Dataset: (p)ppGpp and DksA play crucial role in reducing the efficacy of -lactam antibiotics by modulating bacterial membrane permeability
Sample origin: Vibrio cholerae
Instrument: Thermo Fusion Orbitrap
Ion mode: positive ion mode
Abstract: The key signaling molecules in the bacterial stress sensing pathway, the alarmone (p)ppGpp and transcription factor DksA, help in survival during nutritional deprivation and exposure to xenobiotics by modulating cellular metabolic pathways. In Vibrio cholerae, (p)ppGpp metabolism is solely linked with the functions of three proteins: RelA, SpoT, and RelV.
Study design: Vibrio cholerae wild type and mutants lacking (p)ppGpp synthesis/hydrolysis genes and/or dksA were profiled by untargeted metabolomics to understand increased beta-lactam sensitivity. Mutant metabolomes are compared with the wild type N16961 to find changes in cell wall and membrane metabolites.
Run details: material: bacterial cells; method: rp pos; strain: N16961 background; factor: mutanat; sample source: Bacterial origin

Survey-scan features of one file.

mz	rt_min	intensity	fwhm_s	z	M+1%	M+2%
260.1605	3.17	5.9e3	9	-	-	-
159.0652	3.17	5.9e3	73	-	-	-
70.0653	3.17	4.8e3	57	-	-	-
270.2509	3.17	4.4e3	37	-	-	-
161.1173	3.17	4.3e3	43	-	-	-
520.1392	3.17	4.0e3	46	-	-	-
721.2637	3.20	2.6e4	23	1	36	-
75.0442	3.20	2.2e4	193	-	-	-
169.1587	3.20	1.2e4	250	-	-	-
151.0965	3.20	7.5e3	76	-	-	-
339.0588	3.20	7.1e3	5	-	-	-
277.2649	3.20	7.0e3	28	-	-	-
159.9692	3.20	6.5e3	57	-	-	-
243.2320	3.20	5.8e3	104	-	-	-
128.1152	3.20	5.6e3	172	-	-	-
80.9480	3.20	4.4e3	43	-	-	-
213.1486	3.20	4.3e3	58	-	-	-
292.2200	3.20	3.3e3	14	-	-	-
175.1109	3.20	3.1e3	11	-	-	-
135.1169	3.23	3.0e4	312	-	-	-
299.0618	3.23	2.3e4	182	-	-	-
161.0122	3.23	7.3e3	60	-	-	-
193.0288	3.23	6.9e3	112	-	-	-
214.0897	3.23	5.8e3	62	-	-	-
301.0587	3.23	4.7e3	41	-	-	-
137.0595	3.23	4.6e3	11	-	-	-
117.1023	3.23	4.5e3	25	-	-	-
225.1962	3.23	4.3e3	64	-	-	-
158.1257	3.23	4.2e3	37	-	-	-
149.0122	3.23	3.8e3	12	-	-	-
165.0910	3.26	4.0e4	11	-	-	-
133.0860	3.26	3.0e4	310	-	-	-
130.9652	3.26	1.5e4	16	-	-	-
77.0599	3.26	9.6e3	78	-	-	-
76.0395	3.26	6.9e3	53	-	-	-
430.0886	3.26	6.7e3	25	-	-	-
326.1348	3.26	5.9e3	9	-	-	-
223.1601	3.26	5.4e3	18	-	-	-
146.0812	3.26	4.4e3	28	-	-	-
125.0428	3.26	4.2e3	16	-	-	-
237.1841	3.26	4.1e3	14	-	-	-
285.2425	3.26	4.1e3	50	-	-	-
215.2006	3.26	4.1e3	73	-	-	-
207.2108	3.26	3.8e3	43	-	-	-
245.9489	3.26	3.7e3	11	-	-	-
215.1391	3.29	4.0e4	9	-	-	-
193.1587	3.29	2.7e4	195	-	-	-
127.0503	3.29	2.5e4	9	-	-	-
129.0911	3.29	1.7e4	415	-	-	-
183.1015	3.29	1.1e4	12	-	-	-
93.0700	3.29	8.4e3	136	-	-	-
149.0962	3.29	7.0e3	143	-	-	-
73.0286	3.29	6.4e3	222	-	-	-
171.1016	3.29	6.0e3	55	-	-	-
100.0839	3.29	6.0e3	179	-	-	-
165.1638	3.29	5.4e3	94	-	-	-
236.1727	3.29	4.4e3	14	-	-	-
129.0659	3.29	4.2e3	23	-	-	-
217.1587	3.29	3.2e3	25	-	-	-
465.1445	3.29	3.0e3	16	-	-	-
234.2428	3.32	4.0e4	149	-	-	-
101.0598	3.32	4.0e4	243	-	-	-
141.0911	3.32	1.2e4	48	-	-	-
248.9674	3.32	8.6e3	69	-	-	-
304.1504	3.32	7.9e3	7	-	-	-
332.2796	3.32	4.8e3	66	-	-	-
159.1129	3.32	4.6e3	46	-	-	-
148.0605	3.32	3.4e3	9	-	-	-
289.2375	3.32	3.2e3	18	-	-	-
235.1904	3.32	3.0e3	16	-	-	-
276.1554	3.35	4.0e4	9	-	-	-
148.9758	3.35	3.4e4	43	-	-	-
239.1617	3.35	3.3e4	82	-	-	-
209.1900	3.35	8.7e3	351	-	-	-
137.0962	3.35	7.1e3	87	-	-	-
117.0547	3.35	4.4e3	50	-	-	-
165.1275	3.35	4.3e3	67	-	-	-
280.0968	3.35	4.2e3	37	-	-	-
178.9638	3.35	4.1e3	19	-	-	-
187.1693	3.35	4.0e3	35	-	-	-
181.0853	3.35	3.1e3	39	-	-	-
150.0059	3.35	3.0e3	9	-	-	-
165.0910	3.38	4.1e4	9	-	-	-
169.0472	3.38	2.4e4	9	-	-	-
129.0547	3.38	1.6e4	9	-	-	-
223.2057	3.38	1.2e4	450	-	-	-
185.1900	3.38	1.0e4	182	-	-	-
356.0692	3.38	1.0e4	115	-	-	-
233.1497	3.38	8.1e3	7	-	-	-
303.1664	3.38	6.9e3	16	-	-	-
318.1662	3.38	6.1e3	9	-	-	-
225.1851	3.38	5.8e3	73	-	-	-
115.0386	3.38	5.3e3	14	-	-	-
179.1794	3.38	5.0e3	16	-	-	-
280.9936	3.38	4.3e3	19	-	-	-
201.1122	3.38	3.7e3	28	-	-	-
104.0788	3.38	2.9e3	14	-	-	-
129.1275	3.41	2.6e4	514	-	-	-
375.0952	3.41	1.3e4	195	-	-	-
157.0836	3.41	1.1e4	53	-	-	-
237.2213	3.41	1.1e4	190	-	-	-
357.0671	3.41	7.5e3	35	-	-	-
183.1015	3.41	7.5e3	12	-	-	-
259.1653	3.41	6.3e3	7	-	-	-
161.0961	3.41	5.4e3	131	-	-	-
298.1147	3.41	5.1e3	7	-	-	-
131.1068	3.41	4.7e3	129	-	-	-
469.0990	3.41	4.6e3	96	-	-	-
124.1203	3.41	4.2e3	23	-	-	-
226.1590	3.41	4.0e3	28	-	-	-
348.1593	3.41	3.3e3	11	-	-	-
316.1743	3.44	1.2e4	9	-	-	-
259.0926	3.44	9.6e3	11	-	-	-
374.1032	3.44	7.9e3	51	-	-	-
375.1876	3.44	7.7e3	7	-	-	-
346.1611	3.44	5.7e3	12	-	-	-
218.2196	3.44	5.0e3	69	-	-	-
241.2047	3.44	4.0e3	19	-	-	-
191.1794	3.44	3.9e3	12	-	-	-
177.0071	3.44	3.6e3	16	-	-	-
175.1108	3.44	3.6e3	21	-	-	-
118.0945	3.44	3.1e3	19	-	-	-
391.1154	3.44	2.9e3	14	-	-	-
142.9386	3.44	2.7e3	12	-	-	-
373.0807	3.47	6.0e3	44	-	-	-
431.0859	3.47	4.8e3	62	-	-	-
223.1604	3.47	4.6e3	28	-	-	-
282.2793	3.47	4.3e3	35	-	-	-
219.2108	3.47	3.4e3	53	-	-	-
306.0810	3.50	2.2e4	7	-	-	-
333.1770	3.50	2.1e4	9	-	-	-
130.9652	3.50	1.6e4	44	-	-	-
119.0856	3.50	1.5e4	163	-	-	-
209.1537	3.50	7.5e3	64	-	-	-
334.1609	3.50	7.0e3	7	-	-	-
297.2789	3.50	5.4e3	25	-	-	-
288.2032	3.50	5.0e3	12	-	-	-
83.0493	3.50	4.6e3	51	-	-	-
172.1414	3.50	3.9e3	39	-	-	-
142.1308	3.50	3.8e3	12	-	-	-
95.0493	3.50	3.8e3	21	-	-	-
110.0601	3.50	3.2e3	19	-	-	-
167.1431	3.53	1.2e4	195	-	-	-
455.4073	3.53	7.5e3	51	-	-	-
269.1609	3.53	5.9e3	9	-	-	-
96.0890	3.53	4.8e3	35	-	-	-
193.1223	3.53	4.4e3	19	-	-	-
206.0668	3.53	2.8e3	19	-	-	-
230.6294	3.56	3.3e4	9	-	-	-
460.2515	3.56	3.0e4	9	-	-	-
260.1605	3.56	2.5e4	7	-	-	-
279.1010	3.56	1.3e4	7	-	-	-
167.1066	3.56	9.4e3	16	-	-	-
189.1122	3.56	4.4e3	23	-	-	-
253.1801	3.56	3.2e3	12	-	-	-
251.0639	3.59	2.6e4	9	-	-	-
654.0958	3.59	6.0e3	16	-	-	-
225.1962	3.59	5.0e3	18	-	-	-
118.0500	3.59	4.8e3	71	-	-	-
100.1122	3.59	4.6e3	12	-	-	-
243.1955	3.59	4.4e3	19	-	-	-
141.0547	3.59	3.4e3	27	-	-	-
317.1820	3.62	1.2e4	7	-	-	-
680.1102	3.62	1.1e4	30	-	-	-
404.2139	3.62	9.4e3	11	-	-	-
149.1325	3.62	7.5e3	175	-	-	-
72.0445	3.62	7.1e3	21	-	-	-
702.0919	3.62	4.8e3	32	-	-	-
139.1393	3.62	4.3e3	7	-	-	-
70.0653	3.62	3.9e3	12	-	-	-
203.1431	3.62	3.7e3	18	-	-	-
138.0551	3.62	3.6e3	9	-	-	-
136.0757	3.62	3.1e3	12	-	-	-
241.9540	3.62	2.9e3	30	-	-	-
453.2142	3.65	2.9e4	9	-	-	-
535.1884	3.65	2.3e4	7	-	-	-
107.9669	3.65	7.7e3	53	-	-	-
280.9936	3.65	6.5e3	14	-	-	-
104.0707	3.65	4.9e3	14	-	-	-
278.1833	3.65	4.6e3	105	-	-	-
81.0449	3.65	4.6e3	69	-	-	-
594.1585	3.65	4.5e3	27	-	-	-
278.2327	3.65	4.0e3	14	-	-	-
125.0428	3.65	3.8e3	11	-	-	-
155.1341	3.65	3.8e3	21	-	-	-
160.0969	3.65	3.3e3	9	-	-	-
143.0815	3.65	2.7e3	12	-	-	-
304.1504	3.67	1.9e4	9	-	-	-
139.0182	3.67	1.6e4	184	-	-	-
302.1347	3.67	1.5e4	11	-	-	-
255.1721	3.67	7.4e3	73	-	-	-
307.1905	3.67	5.6e3	71	-	-	-
383.1679	3.67	4.5e3	69	-	-	-
187.0965	3.67	3.5e3	11	-	-	-
102.1278	3.67	3.4e3	23	-	-	-
465.1276	3.67	3.1e3	21	-	-	-
418.1934	3.70	2.1e4	7	-	-	-
234.0972	3.70	2.0e4	21	-	-	-
346.0548	3.70	9.4e3	21	-	-	-
183.1015	3.70	8.9e3	12	-	-	-
246.1813	3.70	8.8e3	11	-	-	-
143.0703	3.70	7.2e3	60	-	-	-
310.2071	3.70	6.8e3	62	-	-	-
361.2445	3.70	6.1e3	7	-	-	-
140.0319	3.70	5.0e3	51	-	-	-
231.0176	3.73	3.6e4	5	-	-	-
314.0916	3.73	1.7e4	7	-	-	-
271.2128	3.73	1.0e4	9	-	-	-
141.0909	3.73	9.5e3	30	-	-	-
111.0442	3.73	9.1e3	27	-	-	-
146.0813	3.73	4.8e3	44	-	-	-
205.1223	3.73	3.6e3	32	-	-	-
276.1554	3.76	1.7e4	11	-	-	-
417.2457	3.76	1.6e4	9	-	-	-
216.1707	3.76	8.1e3	27	-	-	-
171.1016	3.76	5.3e3	18	-	-	-
203.0162	3.76	5.0e3	44	-	-	-
297.2286	3.79	4.8e4	9	-	-	-
148.9758	3.79	2.7e4	19	-	-	-
165.1387	3.79	6.1e3	205	-	-	-
241.1799	3.79	4.9e3	44	-	-	-
281.2475	3.79	4.2e3	12	-	-	-
128.1071	3.79	3.8e3	41	-	-	-
348.1594	3.79	3.3e3	18	-	-	-
120.9809	3.82	1.2e4	18	-	-	-
149.1179	3.82	1.1e4	11	-	-	-
430.0886	3.82	5.6e3	34	-	-	-
205.9877	3.82	4.5e3	32	-	-	-
135.0319	3.82	3.2e3	12	-	-	-
347.1926	3.85	2.7e4	9	-	-	-
303.1664	3.85	9.5e3	9	-	-	-
115.0391	3.85	7.6e3	46	-	-	-
237.1844	3.85	4.2e3	50	-	-	-
382.2814	3.88	4.7e4	11	-	-	-
385.0570	3.88	4.2e4	7	-	-	-
307.0440	3.88	3.9e4	11	-	-	-
369.0128	3.88	3.6e4	7	-	-	-
314.1459	3.88	3.3e4	7	-	-	-
290.1710	3.88	2.6e4	9	-	-	-
402.1621	3.88	1.6e4	11	-	-	-
551.3053	3.88	1.4e4	7	-	-	-
253.2163	3.88	1.4e4	25	-	-	-
99.0442	3.88	1.2e4	96	-	-	-
156.1464	3.88	1.1e4	80	-	-	-
169.0860	3.88	9.2e3	32	-	-	-
617.1984	3.88	9.0e3	5	-	-	-
405.1247	3.88	8.5e3	169	-	-	-
381.1882	3.88	8.4e3	11	-	-	-
114.0551	3.88	8.4e3	67	-	-	-
213.1486	3.88	8.2e3	28	-	-	-
223.1693	3.88	7.0e3	163	-	-	-
131.0704	3.88	6.7e3	9	-	-	-
565.3210	3.91	4.5e4	7	-	-	-
361.2082	3.91	4.0e4	5	-	-	-
400.0312	3.91	2.5e4	7	-	-	-
219.1339	3.91	2.1e4	12	-	-	-
337.0629	3.91	1.2e4	7	-	-	-
329.1569	3.94	1.4e4	9	-	-	-
357.1882	3.94	1.3e4	9	-	-	-
108.0809	3.94	7.0e3	143	-	-	-
320.1816	3.97	1.2e4	5	-	-	-
666.2830	4.00	3.9e4	9	-	-	-
260.1606	4.00	1.6e4	12	-	-	-
183.1015	4.00	9.5e3	16	-	-	-
346.0549	4.00	6.3e3	11	-	-	-
252.1888	4.00	3.9e3	18	-	-	-
177.9924	4.00	3.7e3	9	-	-	-
391.1093	4.03	1.9e4	9	-	-	-
880.1901	4.03	1.3e4	12	1	37	-
605.6759	4.03	9.4e3	16	-	-	-
276.1191	4.03	7.9e3	11	-	-	-
227.9384	4.03	5.6e3	21	-	-	-
222.1125	4.03	4.9e3	64	-	-	-
105.0034	4.03	4.0e3	19	-	-	-
281.2477	4.03	3.9e3	9	-	-	-
397.0969	4.06	2.1e4	5	-	-	-
461.1880	4.06	1.1e4	14	-	-	-
100.1122	4.06	7.2e3	21	-	-	-
91.0391	4.06	5.8e3	19	-	-	-
227.1391	4.06	5.5e3	9	-	-	-
255.1722	4.06	5.1e3	18	-	-	-
165.1274	4.06	4.6e3	19	-	-	-
226.1591	4.06	3.9e3	12	-	-	-
165.0910	4.09	2.5e4	64	-	-	-
189.1234	4.09	1.8e4	9	-	-	-
173.0787	4.09	1.7e4	9	-	-	-
468.1014	4.09	1.0e4	11	-	-	-
421.3221	4.09	5.8e3	23	-	-	-
198.0373	4.09	4.4e3	11	-	-	-
448.1166	4.12	3.9e4	399	-	-	-
219.1340	4.12	3.2e4	5	-	-	-
291.0491	4.12	2.9e4	7	-	-	-
302.1716	4.12	1.2e4	9	-	-	-
130.9652	4.12	1.2e4	14	-	-	-
140.0319	4.12	6.5e3	16	-	-	-
248.9674	4.12	6.4e3	16	-	-	-
359.1564	4.12	5.7e3	11	-	-	-
159.0652	4.12	5.1e3	11	-	-	-
313.2141	4.12	4.0e3	21	-	-	-
126.0551	4.12	4.0e3	14	-	-	-
103.0391	4.12	3.3e3	11	-	-	-
195.1233	4.15	3.5e4	7	-	-	-
348.1766	4.15	1.7e4	7	-	-	-
686.2132	4.15	1.3e4	9	-	-	-
116.1071	4.15	6.3e3	51	-	-	-
161.0961	4.15	6.1e3	41	-	-	-
256.1601	4.15	4.5e3	23	-	-	-
334.1610	4.18	3.6e4	12	1	14	-
366.1330	4.18	2.1e4	7	-	-	-
490.2510	4.18	1.4e4	11	-	-	-
384.1878	4.18	7.7e3	7	-	-	-
309.2285	4.18	4.1e3	12	-	-	-
282.2794	4.18	4.1e3	12	-	-	-
403.1276	4.21	4.2e4	264	-	-	-
464.0816	4.21	3.4e4	9	-	-	-
187.0714	4.21	7.3e3	21	-	-	-
476.2351	4.21	7.1e3	7	-	-	-
77.0599	4.21	6.3e3	170	-	-	-
76.0395	4.21	4.8e3	69	-	-	-
590.6706	4.24	4.1e4	7	2	40	-
375.2240	4.24	4.0e4	12	-	-	-
354.2137	4.24	1.9e4	7	-	-	-
463.1457	4.24	1.3e4	99	-	-	-
227.0639	4.24	1.1e4	16	-	-	-
464.1437	4.24	8.5e3	87	-	-	-
376.2597	4.24	5.1e3	55	-	-	-
265.2527	4.24	4.5e3	27	-	-	-
86.1047	4.24	3.7e3	16	-	-	-
378.1021	4.26	1.5e4	11	-	-	-
376.1716	4.26	8.4e3	27	-	-	-
351.0411	4.26	7.3e3	9	-	-	-
136.9896	4.26	6.4e3	23	-	-	-
238.0790	4.26	4.9e3	23	-	-	-
149.9974	4.26	4.7e3	21	-	-	-
83.0493	4.26	4.2e3	14	-	-	-
253.2527	4.26	4.0e3	12	-	-	-
418.2298	4.29	2.9e4	9	-	-	-
444.0672	4.29	2.6e4	11	-	-	-
208.1332	4.29	1.3e4	12	-	-	-
375.1877	4.29	1.1e4	16	-	-	-
224.0779	4.29	6.3e3	27	-	-	-
136.1050	4.29	5.5e3	195	-	-	-
225.1962	4.29	4.5e3	16	-	-	-
630.6516	4.32	4.4e4	5	2	47	-
808.3573	4.32	4.3e4	7	-	-	-
627.6432	4.32	3.8e4	5	-	-	-
404.6824	4.32	3.7e4	5	-	-	-
624.1339	4.32	3.2e4	5	2	83	-
609.6575	4.32	3.0e4	7	2	78	-
641.6429	4.32	1.9e4	9	-	-	-
635.6278	4.32	1.8e4	5	-	-	-
620.6484	4.32	1.8e4	5	-	-	-
171.1016	4.32	6.4e3	73	-	-	-
169.0860	4.32	5.1e3	16	-	-	-
405.1981	4.35	4.0e4	7	-	-	-
357.2498	4.35	1.6e4	12	-	-	-
209.1537	4.35	7.1e3	28	-	-	-
125.1326	4.35	4.8e3	11	-	-	-
320.0718	4.38	4.5e4	7	-	-	-
318.1661	4.38	4.1e4	9	-	-	-
138.0551	4.38	2.4e4	9	-	-	-
332.0655	4.38	1.9e4	5	-	-	-
363.1763	4.38	1.8e4	7	-	-	-
673.1633	4.38	1.0e4	11	-	-	-
530.1597	4.38	6.4e3	7	-	-	-
161.9814	4.38	5.8e3	90	-	-	-
317.6742	4.41	4.2e4	5	-	-	-
538.1839	4.41	3.8e4	5	-	-	-
215.1391	4.41	3.5e4	18	-	-	-
298.1146	4.41	3.2e4	5	-	-	-
376.6462	4.41	1.7e4	9	-	-	-
586.1886	4.41	1.0e4	30	2	61	-
192.1384	4.41	9.8e3	16	-	-	-
149.0598	4.44	2.8e4	7	-	-	-
348.1766	4.47	3.6e4	11	-	-	-
103.0544	4.47	3.3e4	7	-	-	-
440.3372	4.47	3.2e4	7	-	-	-
100.0758	4.50	1.4e4	11	-	-	-
212.0530	4.50	1.1e4	20	-	-	-
467.8919	4.50	7.4e3	9	-	-	-
72.0809	4.50	5.3e3	41	-	-	-
127.0503	4.53	3.8e4	9	-	-	-
332.1816	4.53	3.2e4	7	-	-	-
403.2301	4.53	3.2e4	11	-	-	-
446.2247	4.53	2.4e4	7	-	-	-
381.6383	4.53	2.3e4	7	-	-	-
400.1651	4.53	2.1e4	7	-	-	-
141.0909	4.53	1.1e4	30	-	-	-
472.5780	4.53	8.1e3	7	-	-	-
344.1818	4.53	7.0e3	7	-	-	-
149.0961	4.53	3.9e3	9	-	-	-
128.1152	4.53	3.8e3	12	-	-	-
320.0966	4.56	3.6e4	5	-	-	-
768.1227	4.56	2.2e4	16	1	30	-
922.3160	4.56	1.8e4	12	1	50	-
359.2291	4.56	1.1e4	7	-	-	-
165.1387	4.56	4.7e3	12	-	-	-
86.0966	4.56	3.9e3	9	-	-	-
352.2708	4.59	2.1e4	7	-	-	-
316.1868	4.59	1.4e4	23	-	-	-
